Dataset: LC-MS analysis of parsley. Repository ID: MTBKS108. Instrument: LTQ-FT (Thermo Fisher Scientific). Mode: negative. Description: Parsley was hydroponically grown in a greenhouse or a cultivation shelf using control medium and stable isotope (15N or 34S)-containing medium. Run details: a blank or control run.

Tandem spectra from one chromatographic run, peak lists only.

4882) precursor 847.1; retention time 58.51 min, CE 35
peak_mz;norm. int.
451.2;0.15
516.2;0.36
679.1;0.12
719.4;0.16
754.7;0.13
771.6;0.17
800.9;1.00
825.0;0.65
829.0;0.42
845.5;0.10

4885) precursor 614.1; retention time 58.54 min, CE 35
peak_mz;norm. int.
262.2;0.37
373.3;0.32
423.3;0.22
496.7;0.25
500.3;0.57
533.6;0.36
546.0;0.45
552.1;0.25
577.4;0.62
592.9;1.00
594.6;0.54
595.3;0.44
596.1;0.38
596.7;0.31

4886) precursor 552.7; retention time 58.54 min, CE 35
peak_mz;norm. int.
203.9;0.12
216.0;0.13
221.9;0.56
456.2;1.00
489.1;0.37
506.8;0.26
507.7;0.17
514.2;0.11
515.7;0.11
516.5;0.23
534.6;0.15
536.1;0.39
538.0;0.30
544.0;0.36

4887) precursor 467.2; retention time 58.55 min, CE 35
peak_mz;norm. int.
219.7;0.17
320.9;0.27
339.0;0.31
384.0;0.35
385.0;0.51
404.2;0.18
405.1;0.34
407.0;0.26
420.7;0.47
421.5;0.20
429.7;0.22
431.3;0.51
444.0;0.24
449.0;1.00

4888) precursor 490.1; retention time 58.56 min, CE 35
peak_mz;norm. int.
444.1;0.07
452.6;0.03
454.2;1.00

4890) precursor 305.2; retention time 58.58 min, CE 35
peak_mz;norm. int.
127.1;0.04
174.8;0.05
193.4;0.04
227.2;0.05
243.3;0.09
260.8;0.04
269.3;0.08
287.2;1.00

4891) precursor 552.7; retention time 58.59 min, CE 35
peak_mz;norm. int.
221.9;0.65
440.2;0.15
454.1;0.12
456.2;1.00
457.0;0.20
484.4;0.25
506.7;0.16
507.3;0.39
516.1;0.20
530.5;0.14
534.7;0.28
543.4;0.15
544.5;0.22
552.5;0.10

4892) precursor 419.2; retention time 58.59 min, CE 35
peak_mz;norm. int.
164.7;0.04
263.0;0.06
277.1;0.04
351.0;0.08
355.2;0.34
373.3;1.00
375.4;0.04
376.1;0.04
379.0;0.06
382.4;0.08
384.2;0.15
396.2;0.05
401.1;0.36
410.5;0.04

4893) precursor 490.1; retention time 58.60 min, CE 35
peak_mz;norm. int.
444.2;0.05
454.2;1.00
472.2;0.04

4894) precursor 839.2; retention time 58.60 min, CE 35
peak_mz;norm. int.
290.0;0.15
489.1;0.23
586.3;0.12
695.5;0.24
742.9;0.19
753.3;0.08
793.7;1.00
794.7;0.13
806.7;0.06
819.2;0.12
820.7;0.45
824.3;0.80

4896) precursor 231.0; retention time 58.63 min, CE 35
peak_mz;norm. int.
136.8;0.08
139.1;0.06
141.3;0.07
151.1;0.05
165.2;0.09
169.4;0.06
181.0;1.00
185.0;1.00
186.4;0.23
187.1;0.27
194.9;0.16
212.0;0.20
213.2;0.48
231.1;0.16

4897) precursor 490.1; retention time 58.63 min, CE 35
peak_mz;norm. int.
374.1;0.03
432.3;0.03
443.4;0.06
444.1;0.10
454.2;1.00
471.3;0.04
471.9;0.04

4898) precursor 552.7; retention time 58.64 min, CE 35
peak_mz;norm. int.
221.9;1.00
326.3;0.19
454.1;0.24
455.4;0.13
456.3;0.76
463.7;0.21
480.4;0.12
484.2;0.15
506.2;0.18
507.2;0.37
514.3;0.24
529.5;0.33
534.0;0.50
543.1;0.22

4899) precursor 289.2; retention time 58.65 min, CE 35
peak_mz;norm. int.
271.2;1.00
273.1;0.04

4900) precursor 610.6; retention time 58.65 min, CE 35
peak_mz;norm. int.
261.9;0.27
514.8;0.68
524.4;0.49
527.0;0.27
532.6;0.45
543.3;0.27
546.3;0.84
548.1;0.48
553.7;0.33
564.0;0.73
590.9;0.28
592.4;0.43
593.3;1.00
610.9;0.32

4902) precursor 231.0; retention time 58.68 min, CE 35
peak_mz;norm. int.
68.9;0.10
143.0;0.08
151.2;0.09
173.0;0.07
181.2;0.06
183.3;0.05
185.0;1.00
187.0;0.32
188.1;0.11
191.0;0.09
211.1;0.12
213.1;0.63
215.1;0.13
230.8;0.13

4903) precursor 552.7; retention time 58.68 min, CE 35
peak_mz;norm. int.
222.0;0.53
406.1;0.19
456.2;1.00
457.2;0.26
461.0;0.19
464.5;0.21
477.7;0.21
505.4;0.30
506.6;0.18
508.2;0.16
516.4;0.26
517.8;0.13
533.5;0.20
534.9;0.16

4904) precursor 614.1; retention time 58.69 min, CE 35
peak_mz;norm. int.
338.0;0.12
358.4;0.09
518.2;0.34
524.1;0.15
545.9;0.11
567.9;1.00
570.2;0.29
571.1;0.22
576.9;0.24
587.4;0.23
594.4;0.17
595.7;0.22
596.4;0.17
597.1;0.22

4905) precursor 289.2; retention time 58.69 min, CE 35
peak_mz;norm. int.
227.2;0.03
271.2;1.00

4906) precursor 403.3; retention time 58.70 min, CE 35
peak_mz;norm. int.
241.4;0.19
299.3;0.10
307.0;0.15
312.1;0.12
319.1;0.14
339.3;1.00
357.1;0.96
358.1;0.17
359.1;0.15
365.1;0.17
367.5;0.16
369.3;0.13
385.2;0.89
386.5;0.18

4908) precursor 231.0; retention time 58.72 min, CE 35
peak_mz;norm. int.
113.0;0.05
121.0;0.06
127.0;0.06
159.1;0.42
163.0;0.03
169.0;0.12
185.1;1.00
187.0;0.11
195.0;0.05
202.7;0.10
213.1;0.91
231.1;0.04

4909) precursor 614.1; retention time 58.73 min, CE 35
peak_mz;norm. int.
394.1;0.29
440.4;0.20
481.3;0.30
518.5;0.30
546.0;0.19
567.8;0.50
569.3;0.26
571.4;0.46
578.0;0.47
583.2;0.51
584.6;0.64
594.2;0.15
596.0;1.00
599.0;0.33

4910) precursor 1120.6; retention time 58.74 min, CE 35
peak_mz;norm. int.
983.9;0.77
1101.7;0.21
1102.9;0.43
1113.9;1.00

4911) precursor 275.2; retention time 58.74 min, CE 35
peak_mz;norm. int.
257.2;1.00

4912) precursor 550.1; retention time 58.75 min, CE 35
peak_mz;norm. int.
220.0;0.07
382.3;0.07
454.4;1.00
478.3;0.04
492.9;0.04
495.0;0.04
496.2;0.03
504.0;0.26
506.1;0.09
514.4;0.30
521.6;0.07
530.5;0.03
533.0;0.08

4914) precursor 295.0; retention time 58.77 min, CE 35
peak_mz;norm. int.
231.0;1.00

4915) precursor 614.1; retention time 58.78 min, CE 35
peak_mz;norm. int.
319.4;0.22
327.3;0.47
342.0;0.21
383.6;0.25
518.1;0.47
540.8;0.85
541.7;0.44
545.4;0.81
568.2;0.50
569.0;0.38
570.3;1.00
577.3;0.28
595.9;0.26
612.3;0.26

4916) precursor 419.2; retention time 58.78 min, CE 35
peak_mz;norm. int.
159.2;0.04
170.5;0.04
233.4;0.03
273.0;0.03
355.3;0.24
373.3;1.00
375.3;0.04
383.8;0.12
401.9;0.07

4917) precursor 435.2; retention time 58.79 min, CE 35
peak_mz;norm. int.
215.1;0.17
292.9;0.16
299.4;0.16
353.2;0.21
355.5;0.19
367.8;0.23
371.3;0.65
373.2;0.15
389.2;0.79
391.2;0.29
399.2;0.53
400.2;0.20
414.7;0.12
417.1;1.00

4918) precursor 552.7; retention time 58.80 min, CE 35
peak_mz;norm. int.
219.8;0.17
222.0;0.79
365.4;0.08
456.1;1.00
457.2;0.27
462.3;0.10
468.7;0.08
490.7;0.12
507.2;0.10
513.9;0.09
516.2;0.40
521.1;0.09
534.5;0.11
535.3;0.10

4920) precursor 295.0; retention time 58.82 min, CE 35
peak_mz;norm. int.
231.0;1.00
276.9;0.04

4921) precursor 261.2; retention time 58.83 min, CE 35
peak_mz;norm. int.
243.1;1.00
245.2;0.04

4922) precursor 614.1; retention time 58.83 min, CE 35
peak_mz;norm. int.
225.1;0.23
277.7;0.40
391.2;0.41
455.5;0.24
529.4;0.26
558.5;0.49
568.0;1.00
591.0;0.55
593.0;0.19
593.9;0.23
596.2;0.29
597.4;0.50
604.4;0.21
613.9;0.63

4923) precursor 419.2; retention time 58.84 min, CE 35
peak_mz;norm. int.
337.6;0.03
355.3;0.17
373.2;1.00
375.0;0.03
383.5;0.04
384.2;0.09
392.5;0.03
398.9;0.04

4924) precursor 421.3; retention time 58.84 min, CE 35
peak_mz;norm. int.
295.2;0.10
320.0;0.11
325.4;0.12
339.5;0.24
350.0;0.10
357.4;0.59
375.2;1.00
377.6;0.18
384.2;0.22
385.2;0.25
386.3;0.43
398.1;0.16
403.0;0.38
413.0;0.11

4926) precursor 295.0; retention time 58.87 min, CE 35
peak_mz;norm. int.
231.1;1.00

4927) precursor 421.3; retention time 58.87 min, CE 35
peak_mz;norm. int.
296.8;0.12
325.4;0.11
339.4;0.55
341.6;0.14
343.5;0.12
357.4;0.84
375.2;1.00
376.8;0.13
377.9;0.14
384.3;0.08
386.1;0.18
386.7;0.09
403.1;0.26
403.9;0.16

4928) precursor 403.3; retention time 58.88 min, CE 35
peak_mz;norm. int.
205.0;0.13
215.2;0.11
275.1;0.10
307.1;0.14
308.0;0.07
311.0;0.16
335.2;0.12
339.3;0.45
345.3;0.13
357.2;1.00
358.2;0.08
385.2;0.52
394.1;0.13
403.3;0.08

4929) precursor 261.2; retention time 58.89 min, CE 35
peak_mz;norm. int.
243.1;1.00

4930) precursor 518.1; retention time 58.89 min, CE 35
peak_mz;norm. int.
221.7;0.20
261.0;0.05
366.2;0.06
421.8;0.07
454.7;0.08
455.4;0.13
461.1;0.15
471.4;0.15
472.6;0.23
474.4;0.22
482.2;1.00
494.4;0.23
501.1;0.10
509.1;0.12

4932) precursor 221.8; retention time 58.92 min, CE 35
peak_mz;norm. int.
178.0;0.18
203.9;1.00
205.1;0.16
222.0;0.18

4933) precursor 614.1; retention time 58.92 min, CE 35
peak_mz;norm. int.
298.7;0.15
528.9;0.26
567.9;0.91
568.9;0.28
569.8;0.79
571.0;0.92
572.4;0.20
577.6;0.69
582.2;0.56
595.8;1.00
597.1;0.12
599.2;0.20
604.5;0.23
606.0;0.22

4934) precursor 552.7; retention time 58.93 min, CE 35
peak_mz;norm. int.
221.8;0.75
222.9;0.07
224.9;0.08
368.4;0.07
456.3;1.00
457.0;0.15
468.0;0.23
491.9;0.19
507.2;0.33
509.2;0.11
514.2;0.20
516.3;0.38
534.0;0.11
535.0;0.11

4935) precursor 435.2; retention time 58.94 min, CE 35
peak_mz;norm. int.
235.3;0.12
267.0;0.13
353.2;0.15
361.6;0.28
367.3;0.13
372.2;0.12
375.6;0.16
388.2;0.14
389.1;1.00
390.3;0.16
399.1;0.27
400.4;0.45
417.2;0.85
425.8;0.38

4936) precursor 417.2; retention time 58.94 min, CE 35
peak_mz;norm. int.
270.8;0.08
285.0;0.08
335.4;0.27
342.9;0.08
345.2;0.08
348.8;0.14
353.2;0.88
371.2;1.00
373.2;0.09
375.2;0.11
381.3;0.14
383.1;0.08
399.3;0.29
401.0;0.08

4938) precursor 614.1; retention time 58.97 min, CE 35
peak_mz;norm. int.
256.9;0.21
446.1;0.36
544.9;0.19
545.9;0.59
554.9;0.19
567.7;0.44
568.6;0.65
570.5;0.17
577.8;0.28
592.0;1.00
593.6;0.45
595.3;0.40
596.9;0.74
604.7;0.31

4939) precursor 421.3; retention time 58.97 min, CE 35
peak_mz;norm. int.
234.9;0.15
325.4;0.28
333.9;0.17
339.4;0.36
352.7;0.08
357.3;0.76
373.5;0.07
375.2;1.00
377.3;0.25
378.2;0.10
385.1;0.35
386.2;0.10
393.2;0.09
403.2;0.13

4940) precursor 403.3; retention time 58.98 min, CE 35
peak_mz;norm. int.
289.0;0.11
307.1;0.37
330.8;0.13
339.3;0.77
343.3;0.19
356.5;0.18
357.3;1.00
358.1;0.22
359.1;0.24
367.3;0.35
368.0;0.34
369.6;0.13
385.2;0.43
386.3;0.29

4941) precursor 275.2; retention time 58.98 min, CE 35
peak_mz;norm. int.
257.2;1.00

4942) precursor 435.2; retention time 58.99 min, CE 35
peak_mz;norm. int.
305.0;0.49
313.1;0.26
339.0;0.46
345.2;0.32
351.2;0.72
371.1;0.30
389.2;1.00
391.1;0.72
392.2;0.86
399.2;0.75
400.3;0.42
412.7;0.34
417.0;0.56
420.2;0.32

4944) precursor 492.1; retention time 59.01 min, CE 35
peak_mz;norm. int.
376.0;0.04
407.0;0.07
445.4;0.33
446.4;0.12
454.2;0.58
455.2;0.24
456.3;1.00

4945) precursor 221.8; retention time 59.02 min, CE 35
peak_mz;norm. int.
149.1;0.03
178.2;0.04
203.8;1.00
205.2;0.13
206.2;0.03
221.9;0.04

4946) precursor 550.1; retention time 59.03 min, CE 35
peak_mz;norm. int.
201.6;0.33
219.8;0.97
385.4;0.15
454.4;0.91
460.1;0.08
461.4;0.29
504.8;0.12
506.2;0.13
507.1;0.21
514.2;1.00
522.0;0.14
525.1;0.15
532.2;0.34
541.0;0.35

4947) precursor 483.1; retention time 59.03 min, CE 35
peak_mz;norm. int.
311.4;0.15
327.2;0.19
364.2;0.17
400.4;0.16
423.7;0.26
428.1;0.15
437.1;1.00
439.3;0.23
442.0;0.36
445.4;0.24
446.4;0.55
447.4;0.38
465.2;0.72
466.1;0.17

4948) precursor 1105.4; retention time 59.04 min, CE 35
peak_mz;norm. int.
990.8;0.12
1073.8;0.84
1085.9;1.00
1086.9;0.71

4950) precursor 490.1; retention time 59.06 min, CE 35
peak_mz;norm. int.
407.1;0.07
445.4;0.37
446.4;0.19
454.2;0.33
455.4;0.42
456.3;1.00
473.2;0.04
474.0;0.08

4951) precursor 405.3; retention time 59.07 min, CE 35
peak_mz;norm. int.
308.8;0.06
337.1;0.04
341.3;0.20
359.2;1.00
369.5;0.06
370.2;0.05
387.2;0.06
391.1;0.04

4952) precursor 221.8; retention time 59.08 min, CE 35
peak_mz;norm. int.
177.1;0.08
203.8;1.00
205.1;0.12
221.8;0.23

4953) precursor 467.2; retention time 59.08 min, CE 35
peak_mz;norm. int.
178.6;0.08
321.0;0.08
322.7;0.08
327.6;0.08
386.0;0.07
394.1;0.20
408.8;0.25
420.5;0.50
421.3;0.08
423.5;0.13
431.2;0.17
432.3;0.11
449.2;1.00
458.5;0.18

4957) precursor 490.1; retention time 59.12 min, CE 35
peak_mz;norm. int.
407.0;0.07
445.5;0.33
446.5;0.05
447.7;0.04
449.2;0.03
454.2;0.40
455.3;0.22
456.3;1.00
474.1;0.05

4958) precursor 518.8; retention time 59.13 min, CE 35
peak_mz;norm. int.
421.0;0.06
423.2;0.10
429.6;0.05
446.5;0.06
469.3;0.05
472.3;0.14
480.3;0.08
482.1;1.00
483.4;0.29
487.1;0.07
497.1;0.05
500.3;0.11
501.2;0.15
502.0;0.06

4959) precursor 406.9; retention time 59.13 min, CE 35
peak_mz;norm. int.
239.9;0.04
293.1;0.16
310.9;1.00
319.1;0.03
342.4;0.06
360.3;0.35
361.3;0.16
362.2;0.03
370.1;0.10
371.2;0.07
384.0;0.06
389.0;0.66

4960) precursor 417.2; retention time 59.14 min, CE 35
peak_mz;norm. int.
166.6;0.07
169.0;0.06
247.3;0.06
348.9;0.26
353.3;0.44
354.3;0.09
371.3;1.00
373.1;0.21
378.1;0.06
379.2;0.10
379.8;0.09
381.2;0.12
399.1;0.48
399.9;0.08

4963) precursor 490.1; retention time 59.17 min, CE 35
peak_mz;norm. int.
443.6;0.06
454.2;1.00
471.7;0.06

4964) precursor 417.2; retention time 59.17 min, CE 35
peak_mz;norm. int.
290.6;0.08
332.2;0.08
343.8;0.06
348.9;0.06
352.8;0.11
353.5;0.78
354.9;0.10
369.0;0.11
370.4;0.15
371.2;1.00
373.1;0.19
381.0;0.31
398.2;0.12
399.2;0.36

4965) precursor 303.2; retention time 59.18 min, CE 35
peak_mz;norm. int.
257.0;0.04
259.1;0.04
267.2;0.08
285.3;1.00

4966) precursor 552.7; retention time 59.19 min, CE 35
peak_mz;norm. int.
204.0;0.20
221.9;1.00
387.0;0.19
454.4;0.27
456.3;0.70
457.4;0.75
469.2;0.24
480.4;0.14
489.5;0.19
506.6;0.30
514.1;0.19
516.3;0.72
534.8;0.15
543.7;0.43

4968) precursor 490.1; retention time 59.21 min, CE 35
peak_mz;norm. int.
443.7;0.03
454.3;1.00

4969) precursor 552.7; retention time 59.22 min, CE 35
peak_mz;norm. int.
221.8;0.25
453.2;0.08
454.3;0.11
456.4;1.00
470.8;0.18
485.0;0.11
506.4;0.10
507.4;0.09
514.3;0.10
516.3;0.26
517.3;0.10
532.9;0.10
535.2;0.28
538.6;0.09

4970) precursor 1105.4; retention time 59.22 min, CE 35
peak_mz;norm. int.
1021.8;0.46
1066.1;0.20
1086.3;1.00
1087.7;0.19
1091.7;0.16
1105.7;0.22

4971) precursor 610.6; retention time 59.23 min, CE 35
peak_mz;norm. int.
514.4;0.19
542.7;0.15
552.0;0.16
554.5;0.14
563.2;0.19
564.1;0.70
564.8;0.22
578.5;1.00
583.0;0.31
590.5;0.26
592.9;0.32
594.2;0.25
600.0;0.25
601.2;0.27

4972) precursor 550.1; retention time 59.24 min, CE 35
peak_mz;norm. int.
201.9;0.18
219.8;0.70
272.1;0.11
338.2;0.16
339.4;0.06
454.2;1.00
497.0;0.08
503.9;0.39
512.3;0.17
514.3;0.51
531.7;0.30
533.1;0.06
541.2;0.07
550.0;0.13

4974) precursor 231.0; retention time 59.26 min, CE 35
peak_mz;norm. int.
155.2;0.12
157.1;0.07
159.3;0.07
171.1;0.11
173.0;0.12
181.1;0.06
184.9;0.94
186.1;0.14
187.0;0.20
195.1;0.09
210.8;0.06
212.6;1.00
213.3;0.79
214.3;0.08

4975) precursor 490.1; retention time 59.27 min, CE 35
peak_mz;norm. int.
444.2;0.06
454.2;1.00
467.1;0.03

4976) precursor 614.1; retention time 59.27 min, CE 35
peak_mz;norm. int.
390.0;0.16
524.9;0.22
528.4;0.53
542.4;0.49
545.7;0.78
568.2;0.40
575.4;0.30
577.7;0.83
585.9;0.36
593.6;0.69
594.7;0.37
595.6;0.90
596.6;1.00
605.0;0.20

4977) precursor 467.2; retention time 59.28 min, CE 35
peak_mz;norm. int.
237.9;0.19
274.7;0.37
371.1;0.37
377.0;0.20
392.9;0.28
419.9;0.25
421.2;1.00
423.1;0.25
430.5;0.47
431.2;0.21
445.3;0.51
449.0;0.74
449.6;0.50
458.9;0.40

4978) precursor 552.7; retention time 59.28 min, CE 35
peak_mz;norm. int.
221.9;0.82
349.3;0.13
451.4;0.18
456.3;1.00
457.3;0.45
469.9;0.18
479.1;0.19
484.8;0.16
495.0;0.14
506.5;0.79
507.2;0.19
514.3;0.15
516.4;0.24
533.8;0.18

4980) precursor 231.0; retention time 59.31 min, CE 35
peak_mz;norm. int.
69.1;0.05
121.1;0.05
141.1;0.12
151.1;0.07
168.0;0.07
169.4;0.06
170.0;0.10
185.0;1.00
186.9;0.57
194.9;0.16
205.0;0.10
213.0;0.63
225.9;0.08
231.2;0.07

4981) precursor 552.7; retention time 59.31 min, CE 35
peak_mz;norm. int.
204.0;0.08
221.9;0.55
272.4;0.05
437.2;0.07
456.3;1.00
457.5;0.08
462.7;0.06
480.5;0.04
506.2;0.10
506.9;0.13
516.3;0.33
528.9;0.05
534.1;0.09
553.0;0.09

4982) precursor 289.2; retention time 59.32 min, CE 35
peak_mz;norm. int.
271.2;1.00
273.3;0.03

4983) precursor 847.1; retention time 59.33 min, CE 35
peak_mz;norm. int.
725.8;0.14
750.8;0.22
801.2;0.65
802.8;1.00
811.4;0.21
821.7;0.06

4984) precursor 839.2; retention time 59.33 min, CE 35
peak_mz;norm. int.
550.9;0.21
745.5;0.27
761.8;0.22
765.7;0.16
771.0;0.11
774.8;1.00
793.3;0.30
798.2;0.30
806.2;0.27
821.0;0.74
821.7;0.41
829.9;0.30

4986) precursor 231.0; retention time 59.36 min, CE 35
peak_mz;norm. int.
87.1;0.16
125.2;0.13
143.1;0.15
144.9;0.12
151.2;0.14
153.1;0.12
169.2;0.31
181.0;0.08
185.0;0.31
187.0;0.39
202.5;0.14
213.0;1.00
215.0;0.16
230.9;0.14

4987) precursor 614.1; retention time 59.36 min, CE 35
peak_mz;norm. int.
435.3;0.22
440.3;0.22
468.4;0.13
497.8;0.10
542.4;0.17
546.9;0.11
549.9;0.19
560.9;0.17
566.6;0.16
567.3;0.18
567.9;0.67
571.2;0.15
591.1;1.00
599.2;0.19

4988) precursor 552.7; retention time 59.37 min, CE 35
peak_mz;norm. int.
204.0;0.09
220.9;0.08
221.9;0.98
448.1;0.08
456.3;1.00
462.5;0.17
506.3;0.42
508.0;0.15
513.9;0.40
516.4;0.12
520.8;0.08
525.2;0.09
534.3;0.39
535.2;0.51

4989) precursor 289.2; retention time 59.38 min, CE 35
peak_mz;norm. int.
271.2;1.00
273.3;0.03

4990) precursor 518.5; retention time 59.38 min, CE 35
peak_mz;norm. int.
302.1;0.12
425.1;0.09
429.7;0.05
444.9;0.05
446.3;0.15
455.2;0.06
472.4;0.40
474.5;0.23
480.4;0.30
482.2;1.00
483.3;0.06
500.3;0.16
501.0;0.09
509.4;0.09

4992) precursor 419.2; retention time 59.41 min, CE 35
peak_mz;norm. int.
288.8;0.05
305.1;0.04
345.0;0.05
350.9;0.08
355.3;0.36
357.1;0.03
373.2;1.00
384.0;0.05
385.1;0.09
399.2;0.03
401.1;0.26
419.0;0.05

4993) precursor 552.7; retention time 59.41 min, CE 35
peak_mz;norm. int.
203.8;0.13
221.8;1.00
453.8;0.13
456.3;0.98
457.4;0.22
484.2;0.13
506.0;0.20
507.2;0.29
509.5;0.43
514.2;0.14
516.2;0.28
534.1;0.29
535.2;0.51
553.0;0.44

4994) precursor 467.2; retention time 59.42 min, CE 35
peak_mz;norm. int.
202.9;0.16
220.0;0.15
331.1;0.13
373.3;0.16
375.0;0.21
381.7;0.34
383.2;0.22
402.9;0.13
408.7;0.20
413.9;0.14
420.7;0.45
421.5;0.68
429.5;0.17
449.2;1.00

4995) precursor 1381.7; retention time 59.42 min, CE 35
peak_mz;norm. int.
1363.5;1.00
